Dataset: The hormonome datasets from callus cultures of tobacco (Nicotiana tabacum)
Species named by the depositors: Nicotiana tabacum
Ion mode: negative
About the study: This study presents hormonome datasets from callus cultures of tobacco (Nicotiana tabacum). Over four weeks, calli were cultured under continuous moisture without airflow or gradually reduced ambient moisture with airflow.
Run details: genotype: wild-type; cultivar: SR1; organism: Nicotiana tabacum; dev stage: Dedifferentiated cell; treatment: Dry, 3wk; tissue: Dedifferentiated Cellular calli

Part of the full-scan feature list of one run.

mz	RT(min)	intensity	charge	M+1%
136.974	7.94	1.5e3	-	-
141.067	7.96	1.4e3	-	-
141.044	7.98	6.7e3	-	-
141.069	7.98	2.4e3	-	-
141.050	8.00	1.2e6	-	-
137.019	8.03	8.6e3	-	-
137.204	8.04	1.5e3	-	-
137.043	8.05	7.0e3	-	-
137.010	8.05	4.8e3	-	-
137.019	8.06	1.9e4	-	-
137.024	8.09	2.6e6	-	-
137.006	8.12	4.3e3	-	-
137.009	8.12	2.5e3	-	-
137.035	8.13	2.8e3	-	-
137.011	8.15	1.8e3	-	-
140.986	8.17	3.3e4	-	-
137.007	8.20	1.5e3	-	-
137.039	8.21	9.9e2	-	-
137.061	8.22	4.3e3	-	-
137.097	8.26	2.8e3	-	-
136.999	8.28	1.2e3	-	-
137.061	8.29	3.2e3	-	-
137.036	8.30	2.2e3	-	-
140.994	8.30	7.4e2	-	-
137.019	8.31	1.7e3	-	-
140.986	8.34	3.2e4	-	-
141.067	8.36	8.5e2	-	-
137.019	8.37	1.5e3	-	-
137.019	8.40	2.1e3	-	-
140.986	8.41	4.4e4	-	-
137.061	8.41	3.1e3	-	-
136.999	8.43	1.1e3	-	-
137.049	8.46	3.9e3	-	-
137.052	8.46	3.3e3	-	-
141.031	8.50	2.9e3	-	-
141.067	8.52	7.4e2	-	-
137.018	8.54	9.7e2	-	-
140.986	8.55	3.9e4	-	-
137.029	8.57	7.2e2	-	-
137.097	8.58	9.0e2	-	-
137.036	8.59	2.7e3	-	-
137.044	8.59	1.6e3	-	-
140.986	8.61	4.2e4	-	-
141.092	8.61	1.7e4	-	-
137.019	8.64	9.9e2	-	-
137.030	8.65	7.7e2	-	-
141.019	8.66	2.0e4	-	-
136.999	8.67	1.1e3	-	-
137.019	8.67	1.1e3	-	-
141.056	8.67	1.2e4	-	-
137.036	8.69	3.4e3	-	-
347.089	8.72	1.0e4	-	-
347.078	8.72	9.4e3	-	-
349.114	8.73	3.5e4	-	-
347.054	8.74	2.5e3	-	-
347.147	8.77	9.9e3	-	-
348.999	8.79	3.0e3	-	-
347.071	8.80	4.2e3	-	-
349.187	8.82	4.8e5	-	-
347.102	8.86	2.4e5	-	-
349.151	8.88	2.9e5	-	-
349.057	8.88	6.3e4	-	-
347.172	8.91	5.7e5	-	-
347.125	8.97	1.1e5	-	-
347.102	9.00	2.5e5	-	-
347.055	9.04	2.6e3	-	-
349.163	9.04	1.7e6	-	-
347.162	9.06	7.2e4	-	-
347.055	9.12	1.5e3	-	-
349.223	9.13	2.3e3	-	-
347.115	9.15	5.1e4	-	-
349.094	9.20	1.6e6	-	-
349.187	9.21	8.4e5	-	-
347.038	9.29	1.0e3	-	-
349.178	9.30	1.0e4	-	-
347.125	9.40	4.2e6	-	-
349.131	9.40	1.1e5	-	-
349.141	9.41	1.5e4	-	-
347.115	9.48	5.3e5	-	-
179.056	9.54	6.6e3	-	-
179.046	9.55	1.5e3	-	-
178.978	9.60	3.2e4	-	-
179.088	9.63	4.1e4	-	-
178.999	9.68	5.8e3	-	-
179.108	9.70	2.1e3	-	-
179.119	9.71	1.7e4	-	-
174.049	9.75	2.9e3	-	-
179.046	9.76	1.7e3	-	-
179.002	9.77	8.2e2	-	-
174.085	9.83	1.2e5	-	-
174.122	9.87	3.5e3	-	-
179.014	9.91	4.7e4	-	-
174.097	9.95	9.0e2	-	-
178.978	9.99	3.4e4	-	-
179.056	10.01	9.8e3	-	-
174.122	10.05	8.7e2	-	-
179.035	10.07	2.3e5	-	-
179.048	10.10	8.3e4	-	-
174.041	10.14	2.5e3	-	-
179.083	10.17	1.8e3	-	-
179.002	10.21	3.6e3	-	-
179.010	10.23	8.9e3	-	-
179.047	10.28	2.7e3	-	-
179.119	10.28	1.3e4	-	-
174.097	10.29	2.3e3	-	-
173.987	10.38	2.9e3	-	-
179.046	10.39	1.4e3	-	-
174.122	10.40	5.0e3	-	-
174.049	10.40	2.3e3	-	-
179.002	10.40	1.0e3	-	-
179.027	10.40	7.7e2	-	-
178.994	10.41	3.4e3	-	-
179.072	10.44	4.4e4	-	-
179.063	10.44	7.1e3	-	-
179.060	10.46	8.5e3	-	-
174.028	10.52	2.9e3	-	-
174.064	10.52	8.8e2	-	-
179.088	10.57	2.6e5	-	-
174.085	10.63	4.9e4	-	-
179.046	10.67	1.5e3	-	-
174.110	10.68	1.6e3	-	-
174.056	10.71	1.6e4	-	-
179.108	10.76	2.2e3	-	-
179.046	10.91	1.5e3	-	-
179.082	10.93	8.8e2	-	-
179.063	10.94	1.3e3	-	-
174.110	10.95	1.3e3	-	-
179.081	11.05	7.0e2	-	-
174.056	11.05	1.4e4	-	-
174.020	11.06	4.2e3	-	-
179.087	11.13	1.1e3	-	-
174.077	11.15	5.4e3	-	-
179.062	11.16	2.4e3	-	-
179.071	11.21	5.1e5	-	-
174.122	11.24	1.4e4	-	-
179.081	11.25	2.9e3	-	-
173.995	11.29	8.7e2	-	-
178.978	11.32	2.4e4	-	-
179.027	11.34	3.9e3	-	-
179.035	11.37	7.9e5	-	-
174.077	11.39	1.2e3	-	-
179.027	11.40	5.1e3	-	-
179.063	11.43	1.2e3	-	-
178.994	11.48	2.9e3	-	-
263.113	11.55	3.4e3	-	-
269.103	11.55	5.1e4	-	-
269.005	11.59	1.1e3	-	-
263.077	11.60	2.4e4	-	-
263.056	11.60	8.5e3	-	-
269.067	11.64	3.5e3	-	-
263.092	11.70	2.9e4	-	-
263.104	11.71	5.1e3	-	-
263.035	11.72	4.1e3	-	-
269.088	11.72	4.8e3	-	-
263.020	11.73	1.1e3	-	-
263.069	11.74	2.5e3	-	-
263.041	11.75	2.0e3	-	-
269.046	11.79	1.9e3	-	-
269.077	11.80	4.6e3	-	-
269.151	11.80	2.2e3	-	-
269.058	11.80	1.7e3	-	-
269.249	11.80	1.3e3	-	-
269.059	11.85	1.1e3	-	-
269.005	11.86	8.1e2	-	-
269.140	11.93	1.6e5	-	-
263.112	11.97	5.0e3	-	-
269.077	12.02	1.1e5	-	-
269.167	12.06	4.8e3	-	-
263.150	12.06	1.1e4	-	-
263.041	12.10	1.9e3	-	-
269.093	12.12	1.5e4	-	-
263.129	12.13	1.1e5	-	-
269.115	12.16	2.8e3	-	-
269.103	12.19	1.8e5	-	-
263.165	12.21	1.0e3	-	-
263.140	12.22	1.5e3	-	-
269.249	12.23	1.1e3	-	-
263.069	12.23	1.4e3	-	-
269.176	12.28	1.6e4	-	-
269.088	12.28	5.0e3	-	-
269.123	12.29	4.8e3	-	-
263.150	12.33	7.7e5	-	-
263.069	12.38	1.5e3	-	-
269.093	12.38	3.5e4	-	-
262.976	12.40	3.0e3	-	-
269.046	12.40	6.0e3	-	-
269.159	12.42	4.5e3	-	-
269.114	12.45	9.6e2	-	-
269.150	12.49	8.5e3	-	-
263.165	12.50	2.6e3	-	-
263.069	12.52	1.5e3	-	-
269.067	12.53	3.0e3	-	-
269.005	12.53	8.3e2	-	-
269.059	12.54	2.1e3	-	-
263.069	12.56	1.3e3	-	-
269.115	12.57	1.4e3	-	-
263.092	12.59	4.0e4	-	-
263.077	12.63	5.9e4	-	-
269.025	12.64	1.3e3	-	-
269.005	12.64	1.1e3	-	-
269.078	12.64	7.1e3	-	-
263.069	12.68	4.5e3	-	-
269.059	12.70	2.3e3	-	-
263.041	12.70	2.8e3	-	-
269.103	12.74	5.9e4	-	-
263.070	12.76	1.7e3	-	-
263.165	12.77	1.1e3	-	-
269.150	12.77	9.4e3	-	-
269.067	12.78	2.3e3	-	-
262.976	12.81	1.8e3	-	-
263.069	12.83	1.1e3	-	-
269.249	12.87	1.1e3	-	-
263.129	12.87	2.5e4	-	-
269.067	12.88	2.0e3	-	-
263.177	12.88	3.9e3	-	-
263.077	12.92	7.8e4	-	-
269.176	12.92	1.3e4	-	-
263.068	12.95	1.3e3	-	-
269.130	12.95	6.4e4	-	-
263.165	12.98	1.9e4	-	-
269.077	13.00	1.3e3	-	-
263.035	13.05	1.8e3	-	-
269.166	13.06	8.5e5	-	-
263.129	13.12	9.5e5	-	-
269.119	13.13	2.5e3	-	-
263.041	13.14	4.2e3	-	-
269.046	13.15	2.3e3	-	-
263.025	13.17	3.2e3	-	-
269.140	13.19	2.2e5	-	-
263.105	13.19	4.9e3	-	-
263.035	13.20	2.6e3	-	-
268.999	13.28	3.7e4	-	-
269.103	13.31	3.8e4	-	-
269.006	13.34	1.4e3	-	-
263.069	13.36	1.1e3	-	-
269.114	13.37	4.9e3	-	-
269.025	13.37	9.7e2	-	-
263.069	13.39	1.6e3	-	-
263.020	13.39	9.3e2	-	-
269.159	13.40	1.1e4	-	-
269.176	13.41	2.4e4	-	-
263.165	13.49	1.3e3	-	-
269.067	13.49	2.4e3	-	-
268.999	13.52	1.8e4	-	-
263.069	13.53	1.3e3	-	-
269.082	13.54	7.4e3	-	-
269.151	13.56	3.3e3	-	-
269.130	13.64	1.0e3	-	-
263.069	13.65	3.0e3	-	-
269.114	13.67	5.5e3	-	-
269.006	13.68	1.0e3	-	-
263.104	13.69	6.1e3	-	-
262.988	13.70	1.1e4	-	-
263.077	13.73	6.6e4	-	-
269.167	13.74	1.3e3	-	-
269.129	13.75	2.1e3	-	-
269.150	13.76	5.3e3	-	-
263.094	13.77	3.6e4	-	-
268.998	13.77	2.2e3	-	-
269.067	13.78	2.7e3	-	-
263.035	13.81	1.3e3	-	-
263.140	13.84	1.9e3	-	-
269.082	13.85	4.6e4	-	-
269.046	13.93	2.4e3	-	-
269.140	13.97	7.0e5	-	-
263.150	13.97	1.4e4	-	-
263.165	13.97	2.8e3	-	-
263.035	13.98	1.7e3	-	-
269.059	14.00	3.1e3	-	-
263.106	14.00	5.6e3	-	-
268.999	14.06	8.6e3	-	-
263.070	14.09	1.7e3	-	-
263.035	14.13	1.6e3	-	-
263.086	14.14	1.5e3	-	-
263.112	14.15	3.4e3	-	-
269.088	14.16	9.0e3	-	-
269.046	14.17	1.9e3	-	-
268.999	14.23	1.2e3	-	-
269.129	14.25	1.5e3	-	-
263.140	14.27	1.3e3	-	-
269.176	14.28	6.2e4	-	-
263.035	14.29	1.4e3	-	-
263.041	14.30	2.8e3	-	-
269.067	14.38	1.9e3	-	-
269.082	14.38	1.9e3	-	-
269.059	14.39	1.1e3	-	-
263.006	14.42	2.1e4	-	-
269.076	14.43	1.9e3	-	-
268.999	14.44	2.4e3	-	-
263.041	14.44	2.1e3	-	-
263.140	14.46	1.4e3	-	-
269.067	14.47	2.3e3	-	-
263.105	14.49	2.1e3	-	-
214.003	14.57	1.4e3	-	-
214.117	14.61	1.0e5	-	-
209.056	14.61	1.4e3	-	-
209.005	14.65	6.1e3	-	-
209.101	14.65	8.2e2	-	-
209.013	14.66	1.1e3	-	-
209.020	14.66	9.9e2	-	-
209.009	14.68	4.4e3	-	-
209.056	14.68	1.8e3	-	-
208.940	14.68	1.4e3	-	-
214.145	14.69	3.9e5	-	-
209.067	14.69	1.0e4	-	-
209.014	14.80	1.2e3	-	-
214.080	14.80	8.7e2	-	-
214.063	14.81	1.1e3	-	-
209.021	14.82	9.1e2	-	-
214.150	14.82	3.7e3	-	-
208.985	14.85	1.7e3	-	-
214.003	14.86	1.5e3	-	-
209.101	14.89	1.0e4	-	-
209.061	14.92	1.9e3	-	-
214.109	14.93	1.8e4	-	-
209.155	14.96	1.6e3	-	-
214.063	14.97	1.1e3	-	-
214.072	14.99	9.0e2	-	-
214.003	15.01	1.4e3	-	-
208.940	15.03	1.9e3	-	-
208.985	15.03	1.9e3	-	-
214.088	15.05	9.9e2	-	-
214.039	15.06	1.1e3	-	-
209.082	15.08	5.2e4	-	-
214.063	15.08	1.9e3	-	-
208.940	15.14	1.2e3	-	-
214.117	15.16	5.9e4	-	-
208.985	15.16	1.7e3	-	-
209.014	15.17	1.0e3	-	-
214.149	15.18	1.4e6	-	-
209.119	15.23	4.9e5	-	-
214.164	15.25	1.9e3	-	-
209.057	15.31	1.9e3	-	-
209.155	15.33	2.6e3	-	-
209.014	15.38	1.0e3	-	-
214.088	15.40	3.8e4	-	-
209.057	15.41	1.5e3	-	-
214.036	15.43	8.1e2	-	-
209.013	15.49	1.4e3	-	-
214.063	15.49	1.6e3	-	-
209.014	15.56	1.1e3	-	-
214.072	15.63	1.1e3	-	-
209.013	15.65	1.0e3	-	-
209.021	15.68	1.1e3	-	-
214.088	15.68	1.2e3	-	-
209.013	15.68	1.1e3	-	-
214.003	15.69	1.7e3	-	-
214.081	15.72	8.3e2	-	-
209.101	15.73	9.0e2	-	-
214.003	15.75	1.5e3	-	-
214.063	15.75	1.3e3	-	-
214.036	15.75	1.3e3	-	-
209.013	15.77	1.2e3	-	-
214.072	15.82	1.0e3	-	-
209.155	15.84	1.2e3	-	-
214.081	15.84	8.1e2	-	-
209.021	15.86	9.9e2	-	-
214.036	15.86	1.1e3	-	-
214.088	15.88	1.0e3	-	-
209.014	15.88	1.4e3	-	-
209.102	15.91	1.2e5	-	-
214.182	16.00	1.9e3	-	-
214.073	16.00	1.7e3	-	-
214.088	16.00	8.2e2	-	-
214.003	16.02	1.6e3	-	-
209.021	16.06	9.0e2	-	-
214.081	16.07	9.3e2	-	-
209.073	16.09	2.7e4	-	-
209.082	16.13	4.0e5	-	-
209.101	16.13	2.1e5	-	-
214.109	16.13	2.6e3	-	-
209.057	16.16	1.8e3	-	-
214.036	16.17	1.1e3	-	-
214.063	16.18	1.0e3	-	-
209.095	16.19	5.8e3	-	-
214.003	16.21	1.5e3	-	-
209.014	16.25	1.4e3	-	-
214.036	16.26	1.2e3	-	-
209.077	16.26	1.1e3	-	-
214.072	16.28	1.2e3	-	-
209.020	16.30	9.3e2	-	-
214.063	16.32	1.2e3	-	-
214.003	16.35	1.5e3	-	-
208.985	16.37	1.6e3	-	-
214.036	16.38	8.4e2	-	-
214.088	16.39	2.0e3	-	-
214.063	16.39	9.3e2	-	-
209.014	16.42	9.3e2	-	-
209.021	16.43	1.2e3	-	-
214.145	16.47	1.3e4	-	-
209.155	16.50	2.6e3	-	-
214.063	16.51	1.5e3	-	-
209.014	16.56	1.2e3	-	-
214.063	16.59	1.5e3	-	-
214.080	16.61	9.3e2	-	-
209.056	16.61	2.2e3	-	-
214.003	16.62	2.0e3	-	-
209.021	16.67	9.4e2	-	-
209.046	16.70	7.5e3	-	-
214.154	16.72	2.0e3	-	-
